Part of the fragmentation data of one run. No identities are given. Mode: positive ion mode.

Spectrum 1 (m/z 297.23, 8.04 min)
mass: [149.07, 166.02, 169.04, 234.15, 237.83, 249.02, 255.92, 261.26, 269.08, 270.12, 273.83, 274.38, 276.49, 279.07, 279.98, 281.17, 288.34, 297.13]
intensity: [100, 13, 11, 10, 12, 11, 31, 9, 18, 25, 8, 9, 9, 81, 11, 8, 11, 9]

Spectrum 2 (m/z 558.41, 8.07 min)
mass: [245.47, 363.09, 384.16, 443.98, 452.20, 471.07, 485.23, 490.16, 498.83, 513.31, 517.31, 520.72, 526.68, 532.24, 536.20, 540.41, 548.88, 549.88]
intensity: [22, 51, 18, 25, 47, 16, 40, 35, 48, 17, 20, 22, 27, 62, 18, 100, 20, 31]

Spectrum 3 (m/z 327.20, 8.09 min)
mass: [132.97, 176.98, 195.24, 221.05, 239.06, 265.12, 280.98, 283.10, 309.08, 327.16]
intensity: [100, 47, 3, 32, 19, 6, 3, 22, 12, 3]

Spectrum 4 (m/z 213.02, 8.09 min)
mass: [88.10, 93.86, 106.82, 152.86, 155.10, 163.21, 166.82, 170.10, 170.82, 171.83, 177.23, 184.31, 184.99, 194.26, 195.02, 196.18, 201.07, 213.15]
intensity: [5, 3, 3, 3, 3, 8, 100, 12, 4, 22, 7, 5, 6, 5, 56, 3, 3, 16]

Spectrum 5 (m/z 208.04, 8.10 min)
mass: [110.19, 119.08, 134.84, 149.01, 152.15, 164.93, 165.92, 166.90, 179.80, 180.30, 181.05, 184.97, 186.93, 187.53, 190.15, 191.05, 195.91, 208.08]
intensity: [3, 6, 6, 7, 3, 6, 15, 100, 3, 9, 4, 23, 4, 8, 43, 8, 5, 32]

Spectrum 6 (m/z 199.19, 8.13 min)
mass: [68.96, 80.99, 82.02, 82.99, 84.08, 97.00, 98.02, 106.95, 108.04, 111.01, 156.93, 157.89, 160.92, 163.07, 178.50, 181.12, 189.55, 199.04]
intensity: [5, 4, 6, 7, 4, 7, 5, 4, 4, 5, 8, 100, 6, 7, 4, 22, 25, 71]

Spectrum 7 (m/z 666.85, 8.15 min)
mass: [520.18, 544.34, 548.53, 554.28, 560.26, 562.35, 569.82, 579.25, 582.42, 586.57, 588.17, 592.87, 606.00, 620.92, 621.69, 648.29, 649.22, 657.39]
intensity: [39, 26, 42, 45, 47, 31, 28, 35, 27, 34, 54, 100, 33, 24, 92, 29, 46, 81]

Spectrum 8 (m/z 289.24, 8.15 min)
mass: [144.79, 205.26, 213.95, 220.92, 224.09, 225.05, 231.04, 242.67, 243.27, 244.25, 247.77, 253.21, 254.29, 265.09, 270.91, 271.49, 280.70, 289.19]
intensity: [15, 11, 8, 7, 11, 8, 19, 21, 70, 20, 100, 23, 8, 7, 42, 16, 10, 46]

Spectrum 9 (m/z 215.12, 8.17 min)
mass: [94.85, 97.07, 107.09, 109.12, 111.08, 154.98, 156.13, 159.17, 169.03, 173.87, 179.18, 183.00, 194.50, 197.02, 197.98, 208.56, 209.18, 215.07]
intensity: [3, 2, 3, 3, 2, 3, 3, 8, 11, 25, 4, 4, 5, 25, 6, 6, 5, 100]

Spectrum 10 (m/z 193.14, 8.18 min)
mass: [58.83, 116.96, 134.79, 151.30, 151.87, 169.65, 172.51, 174.98]
intensity: [6, 38, 3, 3, 100, 3, 2, 20]

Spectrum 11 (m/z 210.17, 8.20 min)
mass: [150.17, 153.17, 153.95, 160.69, 168.07, 168.82, 182.10, 186.84, 189.38, 192.20, 193.06, 194.13, 195.27, 201.27, 210.18]
intensity: [2, 2, 9, 2, 7, 17, 4, 7, 8, 6, 100, 3, 6, 5, 17]

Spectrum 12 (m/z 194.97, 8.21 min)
mass: [57.92, 88.89, 106.92, 132.98, 134.90, 138.09, 148.97, 151.13, 153.00, 153.88, 159.10, 166.00, 167.09, 176.04, 177.01, 178.02, 195.12]
intensity: [3, 22, 3, 22, 13, 9, 7, 4, 8, 100, 3, 9, 5, 3, 33, 3, 8]

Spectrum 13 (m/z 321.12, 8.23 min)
mass: [149.00, 155.96, 189.82, 190.54, 201.02, 209.05, 243.21, 255.04, 260.84, 263.43, 264.08, 264.63, 275.03, 279.97, 284.83, 299.57, 303.02, 306.47]
intensity: [39, 37, 12, 12, 16, 13, 7, 4, 100, 15, 10, 17, 50, 27, 28, 16, 36, 10]

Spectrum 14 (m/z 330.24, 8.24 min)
mass: [119.00, 171.07, 187.23, 199.00, 213.00, 236.94, 248.82, 253.99, 271.20, 284.95, 288.93, 294.95, 297.22, 301.66, 311.99]
intensity: [3, 13, 3, 100, 12, 5, 4, 3, 2, 6, 9, 4, 8, 3, 13]

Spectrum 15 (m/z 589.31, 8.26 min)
mass: [327.18, 330.52, 397.22, 440.87, 442.27, 458.05, 459.23, 473.32, 474.31, 476.18, 499.97, 525.09, 529.95, 536.85, 552.93, 557.51, 571.27, 580.41]
intensity: [21, 18, 24, 18, 31, 19, 19, 36, 31, 20, 18, 20, 64, 28, 27, 47, 21, 100]

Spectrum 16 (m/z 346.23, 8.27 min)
mass: [171.05, 187.11, 213.93, 214.94, 233.03, 257.51, 271.93, 291.07, 292.24, 294.85, 300.06, 301.09, 305.02, 311.32, 314.21, 325.43, 328.17, 329.11]
intensity: [3, 36, 4, 100, 4, 3, 5, 8, 9, 5, 4, 10, 13, 6, 3, 9, 9, 15]

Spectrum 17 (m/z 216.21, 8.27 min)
mass: [81.79, 109.90, 134.07, 147.63, 156.21, 159.94, 169.88, 171.02, 173.99, 174.77, 181.04, 193.12, 195.38, 198.02, 199.08, 207.04, 211.23, 215.94]
intensity: [4, 8, 4, 3, 4, 3, 12, 19, 15, 100, 19, 22, 10, 47, 51, 6, 12, 42]

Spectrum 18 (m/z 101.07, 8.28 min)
mass: [55.94, 58.93, 59.91, 72.84, 80.54, 82.95, 83.85]
intensity: [4, 33, 100, 11, 7, 25, 5]

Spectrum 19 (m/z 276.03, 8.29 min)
mass: [142.10, 166.58, 174.12, 193.15, 216.25, 230.40, 232.20, 233.23, 233.99, 234.93, 239.77, 240.68, 253.08, 254.82, 257.28, 258.08, 258.93, 270.20]
intensity: [24, 9, 7, 26, 10, 22, 7, 9, 21, 100, 10, 26, 7, 8, 15, 8, 38, 24]

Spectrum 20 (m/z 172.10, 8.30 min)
mass: [88.90, 89.99, 125.88, 144.01, 153.98, 154.96, 172.03]
intensity: [19, 9, 100, 4, 9, 5, 14]

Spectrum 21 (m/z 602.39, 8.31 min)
mass: [262.13, 414.66, 419.18, 428.01, 454.78, 473.00, 483.15, 523.55, 527.38, 542.49, 546.19, 557.40, 566.74, 583.67, 584.39, 584.99, 590.08, 593.00]
intensity: [32, 100, 37, 38, 34, 53, 62, 54, 82, 50, 84, 45, 65, 68, 46, 50, 87, 93]

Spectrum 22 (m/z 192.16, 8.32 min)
mass: [118.87, 124.98, 146.02, 149.13, 149.91, 150.88, 161.98, 164.04, 168.07, 168.82, 171.66, 174.04, 174.90, 179.60, 180.13, 182.45, 192.11]
intensity: [28, 5, 4, 5, 39, 100, 2, 9, 10, 2, 2, 16, 6, 3, 4, 2, 10]

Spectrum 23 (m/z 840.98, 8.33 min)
mass: [685.41, 716.15, 751.39, 759.33, 794.53, 829.43]
intensity: [71, 50, 92, 6, 18, 100]

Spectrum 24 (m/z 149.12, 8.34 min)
mass: [58.99, 72.92, 116.95, 120.92, 128.13, 130.92, 136.82, 148.87]
intensity: [3, 100, 20, 3, 2, 54, 2, 16]

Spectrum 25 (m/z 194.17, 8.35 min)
mass: [57.95, 91.93, 99.93, 118.04, 134.93, 138.03, 145.96, 149.95, 151.97, 152.90, 159.11, 166.11, 168.19, 171.00, 173.27, 176.09, 177.08, 194.09]
intensity: [6, 8, 10, 3, 29, 6, 3, 3, 7, 100, 5, 8, 2, 5, 3, 10, 2, 9]

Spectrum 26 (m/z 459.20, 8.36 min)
mass: [212.07, 277.11, 378.46, 413.04, 421.60, 422.49, 423.03, 440.15, 441.10, 450.38]
intensity: [100, 8, 2, 3, 3, 69, 18, 3, 3, 2]

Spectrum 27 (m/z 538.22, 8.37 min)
mass: [184.18, 212.22, 213.05, 276.06, 350.06, 350.99, 357.10, 428.36, 441.66, 458.78, 491.91, 501.68, 506.56, 510.40, 519.36, 528.69, 529.41, 532.22]
intensity: [79, 39, 34, 43, 52, 43, 68, 80, 94, 40, 39, 34, 88, 37, 76, 100, 65, 77]

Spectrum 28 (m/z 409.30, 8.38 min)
mass: [189.11, 212.18, 213.15, 226.72, 288.50, 296.23, 303.83, 304.47, 315.08, 333.02, 358.53, 363.17, 391.11, 394.46, 398.57, 400.11, 400.71, 401.59]
intensity: [19, 100, 16, 17, 29, 12, 28, 12, 19, 12, 46, 39, 71, 18, 16, 70, 90, 30]

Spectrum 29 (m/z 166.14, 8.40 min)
mass: [109.87, 120.00, 123.97, 125.05, 126.24, 134.01, 137.86, 139.13, 145.49, 147.89, 148.96, 149.51, 154.62, 166.09]
intensity: [2, 100, 13, 22, 6, 3, 4, 5, 8, 15, 72, 2, 3, 29]

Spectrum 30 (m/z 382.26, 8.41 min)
mass: [212.11, 263.95, 276.91, 279.37, 280.00, 281.29, 296.08, 322.29, 337.60, 339.39, 340.83, 354.36, 360.81, 364.20, 365.07, 372.97]
intensity: [100, 17, 9, 20, 36, 12, 14, 60, 63, 19, 15, 7, 31, 92, 30, 68]

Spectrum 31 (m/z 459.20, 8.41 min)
mass: [212.17, 216.19, 247.04, 249.11, 295.26, 328.32, 332.24, 403.29, 406.74, 415.05, 419.89, 421.86, 422.78, 423.60, 424.67, 425.20, 442.74, 443.40]
intensity: [77, 7, 15, 8, 6, 7, 6, 8, 14, 11, 13, 7, 100, 16, 8, 10, 28, 5]

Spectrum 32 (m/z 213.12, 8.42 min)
mass: [93.93, 94.93, 118.93, 119.94, 166.96, 195.02, 196.05, 213.05]
intensity: [49, 15, 53, 21, 1, 38, 34, 100]

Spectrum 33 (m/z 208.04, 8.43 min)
mass: [100.03, 105.04, 132.79, 149.07, 151.16, 151.95, 162.16, 166.40, 166.97, 179.16, 179.86, 184.64, 185.37, 189.47, 190.19, 191.16, 199.04, 207.99]
intensity: [7, 5, 4, 36, 6, 14, 8, 21, 100, 4, 13, 32, 12, 11, 26, 17, 23, 26]

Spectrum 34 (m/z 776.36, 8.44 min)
mass: [358.09, 429.27, 473.05, 508.04, 526.25, 530.01, 544.24, 558.22, 586.39, 629.55, 639.08, 645.60, 654.15, 657.15, 695.50, 740.20, 757.98, 758.48]
intensity: [15, 18, 14, 17, 16, 11, 8, 14, 10, 9, 33, 12, 13, 100, 11, 14, 63, 23]

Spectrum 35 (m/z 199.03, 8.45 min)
mass: [68.94, 72.06, 78.91, 80.88, 82.94, 92.90, 94.92, 96.94, 99.97, 106.94, 110.99, 114.01, 120.99, 124.95, 128.07, 157.96, 181.16, 199.08]
intensity: [28, 11, 15, 25, 59, 18, 23, 47, 15, 30, 25, 15, 30, 10, 14, 54, 17, 100]

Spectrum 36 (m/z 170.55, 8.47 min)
mass: [71.87, 88.92, 128.80, 129.97, 134.88, 142.09, 149.56, 152.18, 153.02, 158.47]
intensity: [15, 100, 3, 3, 3, 4, 13, 4, 4, 4]

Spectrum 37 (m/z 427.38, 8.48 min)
mass: [129.04, 140.69, 215.18, 229.23, 257.28, 268.37, 268.98, 286.97, 295.16, 313.06, 315.23, 363.99, 382.15, 408.81, 409.99, 417.52, 418.06, 418.67]
intensity: [18, 2, 5, 6, 6, 5, 100, 48, 10, 6, 4, 4, 3, 2, 4, 4, 5, 4]

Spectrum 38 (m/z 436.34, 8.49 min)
mass: [149.19, 238.20, 272.07, 281.64, 301.06, 323.29, 328.84, 332.18, 365.01, 391.02, 391.95, 407.34, 416.46, 419.01, 420.18, 428.66]
intensity: [7, 2, 4, 7, 2, 2, 5, 2, 5, 27, 100, 3, 4, 16, 7, 9]

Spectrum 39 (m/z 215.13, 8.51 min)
mass: [73.97, 95.04, 109.04, 121.16, 129.83, 140.99, 141.99, 155.05, 159.06, 169.10, 170.25, 170.94, 174.04, 179.05, 196.91, 198.10, 206.13, 214.99]
intensity: [1, 1, 2, 1, 1, 3, 1, 2, 1, 5, 1, 2, 11, 2, 19, 1, 5, 100]

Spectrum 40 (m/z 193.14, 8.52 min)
mass: [58.87, 116.34, 116.93, 135.00, 151.82, 169.84, 174.95, 175.89, 183.60]
intensity: [14, 3, 56, 6, 100, 3, 17, 3, 2]

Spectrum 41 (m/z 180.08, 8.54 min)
mass: [93.11, 107.02, 121.08, 123.00, 125.04, 135.05, 137.07, 138.86, 139.86, 144.92, 149.12, 152.87, 157.81, 163.05, 164.06, 172.12, 176.95, 179.96]
intensity: [4, 3, 10, 5, 3, 14, 6, 6, 100, 10, 3, 9, 3, 74, 6, 4, 3, 52]

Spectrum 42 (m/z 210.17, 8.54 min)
mass: [126.21, 154.08, 164.79, 168.89, 172.17, 173.93, 175.05, 180.11, 182.02, 187.09, 189.44, 190.93, 192.06, 193.04, 194.23, 195.27, 200.95, 210.26]
intensity: [4, 4, 2, 40, 3, 12, 10, 7, 25, 5, 15, 6, 23, 100, 7, 11, 12, 7]

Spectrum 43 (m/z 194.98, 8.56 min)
mass: [88.89, 133.09, 134.97, 138.05, 152.83, 153.90, 159.11, 165.95, 167.04, 171.79, 177.03, 195.12]
intensity: [3, 7, 18, 4, 3, 100, 2, 4, 2, 3, 11, 10]

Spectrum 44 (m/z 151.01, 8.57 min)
mass: [89.03, 107.01, 109.90, 123.17, 129.50, 130.11, 133.00, 138.89, 151.00]
intensity: [13, 3, 12, 4, 10, 100, 8, 21, 3]

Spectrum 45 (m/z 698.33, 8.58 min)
mass: [233.20, 368.07, 369.04, 387.80, 457.37, 469.80, 471.87, 490.08, 496.38, 522.16, 568.56, 571.55, 591.17, 617.37, 634.76, 676.23, 679.74, 681.36]
intensity: [16, 27, 17, 13, 16, 36, 20, 36, 38, 41, 100, 59, 54, 14, 21, 42, 71, 15]

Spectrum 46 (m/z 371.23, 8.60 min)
mass: [128.96, 132.96, 147.04, 177.05, 221.06, 239.10, 240.04, 240.89, 259.08, 265.15, 283.02, 308.99, 324.93, 327.14, 335.97, 352.26, 352.95, 359.20]
intensity: [6, 100, 10, 71, 32, 9, 22, 6, 22, 12, 58, 10, 13, 46, 8, 6, 25, 7]

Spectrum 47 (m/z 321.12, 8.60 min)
mass: [149.00, 156.12, 208.91, 220.97, 234.67, 260.93, 262.54, 274.97, 276.68, 279.90, 284.94, 299.26, 303.24, 304.05]
intensity: [12, 18, 3, 3, 5, 43, 3, 53, 8, 14, 62, 22, 100, 6]

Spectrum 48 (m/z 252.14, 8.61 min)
mass: [144.88, 175.10, 177.92, 193.17, 194.00, 198.23, 207.00, 209.17, 210.00, 210.98, 220.62, 231.07, 234.05, 234.98, 236.20, 237.07, 243.61, 252.22]
intensity: [7, 5, 6, 13, 7, 17, 86, 9, 17, 27, 5, 6, 48, 100, 13, 11, 18, 30]

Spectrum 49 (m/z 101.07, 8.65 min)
mass: [54.94, 58.95, 59.82, 72.04, 73.02, 82.95]
intensity: [3, 63, 100, 4, 10, 31]

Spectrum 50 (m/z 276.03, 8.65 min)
mass: [142.00, 143.13, 162.03, 173.89, 187.09, 218.19, 231.61, 234.89, 239.58, 240.13, 241.14, 247.64, 248.58, 253.04, 257.15, 258.28, 259.01, 276.26]
intensity: [15, 16, 16, 37, 22, 14, 13, 100, 25, 30, 36, 31, 14, 14, 23, 64, 72, 65]

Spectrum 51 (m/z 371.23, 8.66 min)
mass: [133.02, 134.01, 146.79, 177.07, 177.97, 221.15, 259.10, 259.98, 264.60, 283.16, 284.25, 327.20, 328.09, 331.09, 343.94, 353.14, 354.01, 355.23]
intensity: [100, 17, 11, 60, 24, 22, 26, 9, 9, 53, 26, 51, 36, 14, 13, 17, 33, 7]

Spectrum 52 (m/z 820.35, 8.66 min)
mass: [410.05, 588.50, 621.92, 650.53, 669.47, 673.09, 687.17, 710.94, 731.29, 738.76, 784.50]
intensity: [50, 41, 5, 14, 36, 38, 82, 77, 19, 100, 4]

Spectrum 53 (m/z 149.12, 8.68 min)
mass: [58.98, 72.87, 117.00, 120.99, 128.05, 128.59, 130.99, 149.00]
intensity: [7, 100, 29, 4, 9, 2, 55, 20]

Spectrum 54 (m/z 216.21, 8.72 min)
mass: [68.80, 142.11, 155.17, 156.10, 158.04, 159.86, 166.00, 171.00, 173.39, 174.87, 175.55, 180.08, 181.19, 188.24, 197.92, 199.03, 206.56, 216.05]
intensity: [4, 4, 4, 12, 4, 7, 7, 27, 6, 100, 7, 16, 7, 4, 66, 58, 10, 60]

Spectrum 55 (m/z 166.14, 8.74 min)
mass: [85.84, 107.03, 119.97, 123.93, 124.86, 135.99, 137.89, 139.01, 144.93, 148.05, 149.02, 151.22, 154.56, 165.98]
intensity: [2, 2, 100, 5, 24, 2, 6, 2, 4, 13, 45, 3, 3, 36]

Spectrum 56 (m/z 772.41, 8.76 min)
mass: [224.22, 380.20, 420.99, 439.39, 457.33, 496.18, 512.31, 545.32, 579.51, 586.14, 606.82, 607.43, 625.20, 641.22, 726.40, 730.75, 736.80, 754.31]
intensity: [7, 5, 9, 8, 100, 7, 5, 5, 4, 10, 4, 13, 63, 6, 6, 7, 6, 4]

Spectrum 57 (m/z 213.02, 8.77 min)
mass: [87.99, 93.93, 95.01, 119.00, 120.03, 131.06, 155.01, 163.05, 166.84, 170.10, 171.90, 177.12, 183.68, 192.00, 194.04, 195.06, 196.14, 213.04]
intensity: [7, 68, 6, 82, 6, 3, 3, 9, 57, 4, 8, 5, 5, 3, 6, 100, 12, 30]

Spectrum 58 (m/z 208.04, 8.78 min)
mass: [123.90, 148.03, 149.05, 150.05, 161.95, 163.18, 164.00, 166.06, 166.93, 177.64, 180.03, 184.91, 188.99, 190.00, 191.08, 198.99, 205.01, 208.13]
intensity: [6, 6, 12, 7, 18, 8, 13, 8, 100, 4, 14, 36, 9, 48, 24, 4, 9, 21]

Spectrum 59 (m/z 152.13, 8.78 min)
mass: [104.78, 107.06, 107.84, 108.78, 110.01, 111.00, 111.98, 123.80, 124.32, 124.97, 130.86, 131.48, 134.03, 134.93, 139.63, 140.26, 146.93, 152.03]
intensity: [13, 19, 67, 10, 7, 58, 9, 9, 14, 7, 69, 100, 31, 59, 7, 37, 5, 42]

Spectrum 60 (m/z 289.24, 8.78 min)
mass: [109.09, 143.20, 169.06, 195.21, 206.20, 217.17, 227.12, 231.16, 235.31, 241.17, 242.91, 246.02, 247.82, 253.06, 266.19, 271.06, 271.66, 289.15]
intensity: [11, 10, 12, 8, 13, 36, 8, 17, 11, 9, 15, 12, 79, 57, 15, 75, 18, 100]

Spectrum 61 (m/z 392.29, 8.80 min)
mass: [141.23, 148.95, 149.97, 165.97, 166.96, 167.99, 180.13, 259.22, 260.53, 261.14, 261.72, 278.98, 280.01, 299.00, 329.28, 349.26, 373.98, 383.86]
intensity: [3, 100, 42, 3, 17, 8, 5, 2, 9, 5, 8, 31, 22, 3, 3, 2, 7, 2]

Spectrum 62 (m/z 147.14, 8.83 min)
mass: [73.02, 90.93, 102.95, 105.03, 105.88, 111.11, 119.06, 124.47, 125.77, 126.47, 127.08, 129.00, 129.98, 135.19, 135.89, 138.05, 144.34, 147.00]
intensity: [8, 6, 5, 6, 8, 7, 5, 7, 25, 41, 22, 8, 6, 32, 13, 100, 6, 37]

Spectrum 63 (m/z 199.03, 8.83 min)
mass: [68.90, 78.91, 80.95, 82.97, 85.94, 92.94, 95.06, 96.98, 99.93, 106.94, 110.90, 113.98, 120.98, 125.01, 128.16, 157.94, 181.10, 199.19]
intensity: [25, 13, 29, 60, 14, 31, 33, 66, 19, 37, 23, 21, 27, 14, 15, 93, 23, 100]

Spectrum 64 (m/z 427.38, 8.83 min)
mass: [128.97, 140.89, 146.99, 191.10, 229.47, 251.41, 269.07, 286.07, 286.63, 287.15, 301.08, 315.10, 371.91, 391.07, 395.83, 399.28, 410.14, 421.63]
intensity: [28, 3, 9, 4, 4, 5, 100, 4, 6, 27, 5, 7, 4, 8, 5, 4, 13, 5]

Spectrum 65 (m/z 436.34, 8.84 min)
mass: [170.33, 218.97, 222.92, 240.20, 261.20, 271.84, 329.05, 371.98, 374.95, 377.22, 379.27, 390.97, 392.14, 401.09, 418.64, 419.38, 420.47, 428.50]
intensity: [3, 3, 4, 4, 3, 3, 2, 9, 4, 2, 2, 27, 100, 4, 2, 11, 5, 9]

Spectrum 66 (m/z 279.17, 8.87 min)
mass: [85.91, 87.05, 150.03, 166.11, 167.03, 167.95, 201.87, 204.83, 205.95, 234.09, 235.15, 238.90, 248.93, 256.87, 257.93, 262.04, 263.07, 271.11]
intensity: [32, 42, 12, 50, 100, 16, 22, 12, 37, 21, 23, 32, 11, 18, 19, 55, 17, 20]

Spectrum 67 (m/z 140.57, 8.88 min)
mass: [98.91, 113.08, 119.46, 119.97, 121.99, 123.02, 128.19, 128.76]
intensity: [8, 5, 2, 100, 10, 3, 3, 33]

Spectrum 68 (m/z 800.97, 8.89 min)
mass: [345.25, 358.28, 381.05, 437.07, 454.11, 520.13, 654.75, 686.20, 711.24, 739.56, 765.38]
intensity: [6, 73, 59, 56, 23, 24, 7, 29, 57, 100, 28]

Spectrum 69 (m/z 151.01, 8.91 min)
mass: [62.98, 88.91, 107.03, 109.90, 123.02, 129.41, 130.18, 132.82, 138.97, 150.97]
intensity: [2, 22, 4, 20, 4, 6, 100, 12, 22, 4]

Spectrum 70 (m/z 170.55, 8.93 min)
mass: [71.93, 88.91, 110.05, 110.97, 123.99, 125.03, 128.06, 128.96, 129.96, 133.03, 134.99, 138.96, 142.07, 151.99, 153.10, 155.00]
intensity: [12, 100, 3, 3, 4, 2, 6, 5, 4, 2, 5, 2, 4, 19, 14, 9]

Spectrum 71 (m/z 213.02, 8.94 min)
mass: [87.92, 95.04, 119.01, 120.08, 139.01, 141.07, 157.91, 163.23, 164.09, 167.92, 172.85, 182.06, 195.98, 196.82, 198.82, 199.91, 202.20, 213.13]
intensity: [11, 14, 14, 12, 11, 9, 38, 6, 10, 10, 100, 31, 75, 20, 8, 13, 13, 61]

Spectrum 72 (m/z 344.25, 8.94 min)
mass: [185.15, 198.94, 212.44, 213.05, 227.06, 243.06, 259.04, 263.14, 299.29, 303.02, 308.96, 326.06, 326.75, 327.25]
intensity: [21, 7, 4, 100, 12, 2, 2, 2, 3, 5, 5, 6, 3, 9]

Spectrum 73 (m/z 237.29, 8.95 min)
mass: [100.78, 117.18, 131.08, 145.00, 149.24, 173.15, 176.90, 189.08, 191.15, 192.05, 195.06, 196.01, 200.86, 218.96, 219.98, 225.38, 228.62, 237.21]
intensity: [18, 11, 11, 9, 9, 14, 27, 10, 36, 16, 13, 47, 15, 100, 18, 21, 20, 52]

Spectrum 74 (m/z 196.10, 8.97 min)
mass: [83.99, 92.96, 94.98, 97.32, 135.96, 137.18, 151.27, 153.26, 153.87, 154.85, 158.23, 160.98, 175.22, 178.10, 178.93, 183.83, 187.03, 196.02]
intensity: [13, 10, 9, 6, 9, 12, 10, 13, 46, 100, 7, 35, 7, 53, 36, 8, 9, 37]

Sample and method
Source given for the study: sea water
MS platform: TSQ Vantage (Thermo Scientific)
Sample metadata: material: surface seawater; setting: coastal bay, surface water; method: reverse phase LC, TSQ Vantage SRM, ESI
Study: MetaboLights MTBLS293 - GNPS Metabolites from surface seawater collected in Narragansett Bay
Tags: sea water
